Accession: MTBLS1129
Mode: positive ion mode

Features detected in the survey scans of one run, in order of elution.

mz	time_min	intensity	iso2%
471.216	1.93	5.3e3	-
367.151	1.93	2.8e4	-
336.070	1.93	1.3e4	-
244.165	1.94	7.6e3	-
440.091	1.94	7.0e3	-
421.761	1.94	5.2e3	-
390.679	1.94	8.1e3	-
309.506	1.94	6.1e3	-
593.299	1.95	2.3e4	8
341.862	1.95	5.3e3	-
386.688	1.96	7.0e3	-
216.197	1.96	6.8e3	-
240.102	1.96	9.1e3	-
488.236	1.97	3.4e4	-
250.093	1.97	2.5e4	-
136.062	1.97	1.2e4	-
263.596	1.97	9.4e3	-
347.217	1.97	5.1e3	-
306.541	1.97	1.8e4	-
403.717	1.97	1.5e4	-
269.482	1.97	1.2e4	-
316.668	1.97	9.8e3	-
315.547	1.97	7.6e3	-
353.191	1.97	7.3e3	-
346.966	1.97	7.1e3	-
552.736	1.98	2.3e4	-
305.086	1.98	1.4e4	-
310.129	1.98	1.3e4	-
541.743	1.98	1.1e4	-
404.213	1.98	1.1e4	-
530.754	1.98	8.6e3	-
563.725	1.98	6.6e3	-
328.138	1.98	5.5e3	-
408.220	1.98	1.7e4	-
590.124	1.98	1.1e4	-
430.204	1.98	9.2e3	-
285.134	1.98	5.9e3	-
465.706	1.98	5.9e3	-
452.093	1.98	5.8e3	-
419.209	1.98	5.1e3	-
509.221	1.99	1.1e4	-
265.080	1.99	1.0e4	-
487.234	1.99	5.4e3	-
79.018	1.99	5.4e3	-
255.945	2.00	9.2e3	-
236.073	2.00	8.5e3	-
397.169	2.00	7.4e3	-
218.151	2.00	6.3e3	-
257.975	2.00	5.7e3	-
118.122	2.00	5.7e3	-
364.873	2.01	1.2e4	-
217.104	2.01	8.9e3	-
273.955	2.01	8.3e3	-
165.047	2.01	6.6e3	-
365.214	2.01	6.5e3	-
381.699	2.01	5.9e3	-
316.053	2.02	3.4e4	-
88.952	2.02	3.1e4	-
198.939	2.02	2.0e4	-
77.038	2.02	1.2e4	-
273.951	2.02	1.1e4	-
299.042	2.02	9.7e3	-
337.201	2.02	8.7e3	-
259.988	2.02	7.3e3	-
345.207	2.02	5.3e3	-
420.188	2.02	8.2e3	-
185.023	2.02	7.1e3	-
272.676	2.03	1.7e4	-
332.193	2.03	1.2e4	-
329.675	2.03	1.1e4	-
443.241	2.03	9.8e3	-
588.309	2.03	5.7e3	-
405.197	2.03	5.2e3	-
291.651	2.03	5.2e3	-
446.200	2.04	1.9e4	-
334.652	2.04	1.6e4	-
630.345	2.04	1.6e4	-
297.803	2.04	1.4e4	-
427.437	2.04	1.0e4	-
517.259	2.04	9.6e3	-
352.196	2.04	8.7e3	-
438.213	2.04	8.3e3	-
201.123	2.04	8.1e3	-
353.191	2.04	7.5e3	-
387.187	2.04	7.0e3	-
154.990	2.04	6.3e3	-
431.233	2.04	5.2e3	-
407.688	2.04	2.0e4	-
285.155	2.04	1.2e4	-
348.105	2.04	8.0e3	-
426.660	2.04	6.7e3	-
343.233	2.05	6.4e3	-
272.936	2.05	5.6e3	-
187.098	2.05	1.2e4	-
472.239	2.05	1.0e4	-
390.210	2.05	6.7e3	-
298.041	2.06	6.3e3	-
134.117	2.06	5.3e3	-
311.123	2.06	5.1e3	-
502.248	2.06	1.2e4	-
272.933	2.06	6.1e3	-
370.207	2.07	1.2e4	-
377.667	2.07	8.5e3	-
295.128	2.07	8.4e3	-
446.905	2.07	7.5e3	-
481.206	2.07	6.2e3	-
294.080	2.07	2.1e4	-
447.677	2.07	6.2e3	-
571.181	2.07	5.3e3	-
549.201	2.08	1.1e4	-
289.828	2.08	6.9e3	-
434.235	2.08	5.6e3	-
255.942	2.08	1.0e4	-
177.953	2.08	7.1e3	-
513.094	2.08	5.3e3	-
405.158	2.09	2.4e4	-
425.249	2.09	1.3e4	-
361.170	2.09	9.7e3	-
340.070	2.09	8.0e3	-
368.192	2.09	7.4e3	-
404.210	2.09	5.5e3	-
486.218	2.09	5.1e3	-
440.214	2.09	3.0e4	-
302.194	2.09	9.8e3	-
70.013	2.09	5.9e3	-
440.712	2.10	1.1e4	-
403.716	2.10	1.1e4	-
410.878	2.10	1.0e4	-
510.250	2.10	7.9e3	-
688.199	2.11	3.7e4	-
672.230	2.11	3.4e4	-
336.615	2.11	2.3e4	-
481.748	2.11	1.3e4	-
531.192	2.11	1.1e4	-
632.240	2.11	1.0e4	-
383.026	2.11	7.7e3	-
283.651	2.11	6.7e3	-
233.077	2.11	6.5e3	-
333.814	2.11	5.2e3	-
363.576	2.11	3.8e4	-
355.587	2.11	1.2e4	-
195.123	2.11	7.9e3	-
433.224	2.11	7.1e3	-
382.549	2.11	6.5e3	-
352.589	2.11	5.1e3	-
340.200	2.12	9.2e3	-
449.205	2.12	7.1e3	-
272.936	2.13	6.1e3	-
367.705	2.13	6.0e3	-
377.689	2.13	5.4e3	-
367.953	2.13	5.2e3	-
448.238	2.13	1.1e4	-
252.071	2.13	1.0e4	-
453.555	2.13	6.6e3	-
257.975	2.13	5.6e3	-
334.111	2.13	5.4e3	-
327.159	2.14	8.6e3	-
406.202	2.15	1.3e4	-
139.018	2.15	8.6e3	-
438.846	2.15	7.7e3	-
229.118	2.15	7.5e3	-
390.209	2.15	7.1e3	-
424.192	2.15	6.1e3	-
407.214	2.15	3.4e4	-
247.128	2.15	3.4e4	-
344.683	2.15	1.9e4	-
540.243	2.15	1.5e4	-
201.123	2.15	1.5e4	-
325.667	2.15	1.2e4	-
461.248	2.15	1.0e4	-
409.152	2.15	7.4e3	-
423.143	2.15	6.9e3	-
307.507	2.15	6.8e3	-
373.149	2.15	6.6e3	-
419.136	2.15	5.6e3	-
341.846	2.15	5.3e3	-
360.501	2.16	2.5e4	-
533.256	2.16	8.2e3	-
128.019	2.16	1.6e4	-
501.140	2.16	1.3e4	-
392.744	2.16	1.1e4	-
292.686	2.17	9.8e3	-
329.184	2.17	6.9e3	-
173.130	2.17	5.2e3	-
632.821	2.17	3.7e4	-
272.169	2.17	3.2e4	-
632.573	2.17	2.8e4	-
422.220	2.17	2.7e4	-
422.052	2.17	1.9e4	-
267.169	2.17	1.4e4	-
642.308	2.17	1.1e4	-
514.054	2.17	9.7e3	-
333.213	2.17	9.3e3	-
513.848	2.17	6.4e3	-
442.277	2.18	1.3e4	-
390.204	2.18	1.2e4	-
430.696	2.18	1.1e4	-
243.133	2.18	9.5e3	-
514.250	2.18	7.2e3	-
642.060	2.18	6.6e3	-
473.273	2.18	6.4e3	-
143.118	2.18	5.9e3	-
506.862	2.18	2.5e4	-
416.712	2.18	1.2e4	-
507.064	2.18	1.1e4	-
422.549	2.18	8.1e3	-
236.070	2.18	5.8e3	-
528.239	2.18	5.1e3	-
497.209	2.19	1.6e4	-
255.945	2.19	1.0e4	-
630.805	2.19	6.6e3	-
633.574	2.19	5.3e3	-
344.461	2.19	5.3e3	-
508.744	2.19	5.1e3	-
284.168	2.19	1.9e4	-
384.557	2.19	1.9e4	-
355.673	2.19	9.0e3	-
378.554	2.19	8.4e3	-
576.330	2.19	7.1e3	-
207.110	2.20	1.2e4	-
375.201	2.20	7.4e3	-
331.507	2.20	9.2e3	-
324.699	2.21	8.6e3	-
380.623	2.21	1.6e4	-
364.719	2.21	9.7e3	-
254.135	2.21	6.4e3	-
433.563	2.21	5.7e3	-
446.257	2.22	3.0e4	-
402.188	2.22	2.5e4	-
721.287	2.22	1.6e4	-
399.096	2.22	1.3e4	-
759.233	2.22	8.6e3	-
372.131	2.22	8.1e3	-
403.560	2.22	7.0e3	-
132.101	2.22	6.4e3	-
244.165	2.22	6.4e3	-
529.243	2.22	6.2e3	-
460.231	2.22	6.0e3	-
195.061	2.22	5.3e3	-
417.245	2.22	3.2e4	-
316.143	2.22	2.3e4	-
203.066	2.22	1.0e4	-
524.761	2.22	9.5e3	-
615.311	2.22	7.8e3	-
418.244	2.22	7.6e3	-
637.291	2.22	6.8e3	-
743.268	2.22	6.6e3	-
349.206	2.22	6.6e3	-
261.782	2.22	6.1e3	-
414.211	2.22	5.4e3	-
213.160	2.23	2.4e4	-
413.198	2.23	2.1e4	-
373.197	2.23	1.7e4	-
365.557	2.23	1.7e4	-
365.908	2.23	1.2e4	-
561.282	2.23	9.4e3	-
334.651	2.23	9.2e3	-
392.169	2.23	8.8e3	-
388.152	2.23	8.3e3	-
561.032	2.23	6.5e3	-
751.391	2.23	6.4e3	-
421.833	2.23	5.5e3	-
356.205	2.23	3.3e4	-
430.705	2.23	1.9e4	-
430.230	2.23	1.6e4	-
391.190	2.23	1.5e4	-
376.200	2.23	1.3e4	-
185.164	2.23	1.1e4	-
472.754	2.23	6.5e3	-
767.358	2.23	6.5e3	-
480.845	2.23	5.4e3	-
600.801	2.24	2.6e4	-
606.312	2.24	2.5e4	-
600.550	2.24	1.9e4	-
530.739	2.24	1.5e4	-
485.356	2.24	5.8e3	-
419.210	2.24	5.6e3	-
398.541	2.24	5.6e3	-
405.512	2.24	3.3e4	-
424.697	2.24	3.2e4	-
607.755	2.24	1.9e4	-
661.237	2.24	1.6e4	-
664.247	2.24	1.2e4	-
404.547	2.24	1.2e4	-
629.743	2.24	9.5e3	-
427.543	2.24	8.8e3	-
547.287	2.24	8.2e3	-
417.531	2.24	7.0e3	-
296.119	2.24	5.6e3	-
599.770	2.25	3.7e4	-
618.749	2.25	2.2e4	-
412.830	2.25	1.5e4	-
426.708	2.25	1.0e4	-
406.174	2.25	7.1e3	-
461.228	2.26	6.8e3	-
285.618	2.26	5.1e3	-
466.218	2.26	2.1e4	-
266.648	2.26	1.0e4	-
315.713	2.26	9.8e3	-
390.209	2.26	5.8e3	-
368.215	2.27	2.1e4	-
229.155	2.27	1.1e4	-
270.191	2.27	5.3e3	-
373.722	2.27	2.0e4	-
462.224	2.27	1.4e4	-
330.823	2.27	1.4e4	-
312.169	2.27	1.2e4	-
470.230	2.27	1.1e4	-
715.829	2.27	1.1e4	-
309.694	2.27	1.1e4	-
514.948	2.27	8.3e3	-
502.252	2.27	7.9e3	-
451.266	2.27	7.7e3	-
312.509	2.27	6.1e3	-
726.819	2.27	5.7e3	-
432.713	2.27	5.6e3	-
704.840	2.27	5.3e3	-
487.744	2.27	5.0e3	-
495.731	2.28	1.0e4	-
604.289	2.28	1.0e4	-
374.228	2.28	8.8e3	-
262.133	2.28	8.1e3	-
303.501	2.28	6.4e3	-
331.162	2.28	6.1e3	-
327.523	2.28	5.1e3	-
290.171	2.28	9.9e3	-
626.271	2.28	6.4e3	-
308.196	2.29	3.6e4	-
446.262	2.29	2.5e4	-
419.885	2.29	1.7e4	-
389.201	2.29	1.5e4	-
359.658	2.29	1.1e4	-
255.942	2.29	1.1e4	-
366.189	2.29	1.0e4	-
680.359	2.29	9.9e3	-
273.955	2.29	7.0e3	-
327.167	2.29	6.6e3	-
543.952	2.29	6.6e3	-
165.044	2.29	5.9e3	-
218.148	2.29	5.5e3	-
557.784	2.29	5.5e3	-
364.181	2.29	6.8e3	-
240.108	2.29	5.1e3	-
239.149	2.30	9.2e3	-
136.061	2.30	7.3e3	-
272.933	2.30	6.2e3	-
354.209	2.30	5.1e3	-
142.976	2.30	2.4e4	-
298.097	2.30	2.0e4	-
167.013	2.30	1.4e4	-
439.224	2.30	1.4e4	-
396.888	2.30	1.1e4	-
255.945	2.30	1.1e4	-
297.919	2.30	1.0e4	-
231.590	2.30	7.6e3	-
420.731	2.30	5.3e3	-
409.225	2.31	7.5e3	-
207.071	2.31	7.1e3	-
415.183	2.31	5.1e3	-
390.488	2.31	1.3e4	-
356.193	2.31	1.1e4	-
585.232	2.31	9.1e3	-
641.832	2.31	6.6e3	-
542.177	2.31	5.8e3	-
537.788	2.32	1.8e4	-
449.692	2.32	9.2e3	-
490.248	2.32	6.9e3	-
634.342	2.32	5.9e3	-
629.361	2.32	2.3e4	-
401.248	2.32	1.6e4	-
439.723	2.32	9.8e3	-
673.319	2.32	9.7e3	-
601.365	2.32	9.1e3	-
612.360	2.32	5.5e3	-
351.611	2.33	2.5e4	-
348.176	2.33	1.6e4	-
292.171	2.33	1.3e4	-
651.340	2.33	1.3e4	-
346.221	2.33	1.2e4	-
664.265	2.33	1.2e4	-
229.155	2.33	1.2e4	-
437.755	2.33	8.4e3	-
596.635	2.33	6.0e3	-
370.216	2.33	5.8e3	-
142.065	2.33	3.0e4	-
289.049	2.33	3.0e4	-
130.064	2.33	2.7e4	-
243.181	2.33	2.4e4	-
243.044	2.33	1.7e4	-
447.133	2.33	1.4e4	-
160.075	2.33	1.4e4	-
284.071	2.33	9.9e3	-
372.999	2.33	8.4e3	-
341.013	2.33	7.6e3	-
702.212	2.33	6.7e3	-
430.725	2.33	6.5e3	-
686.241	2.33	6.2e3	-
302.079	2.33	5.6e3	-
273.071	2.33	5.2e3	-
227.078	2.34	3.5e4	-
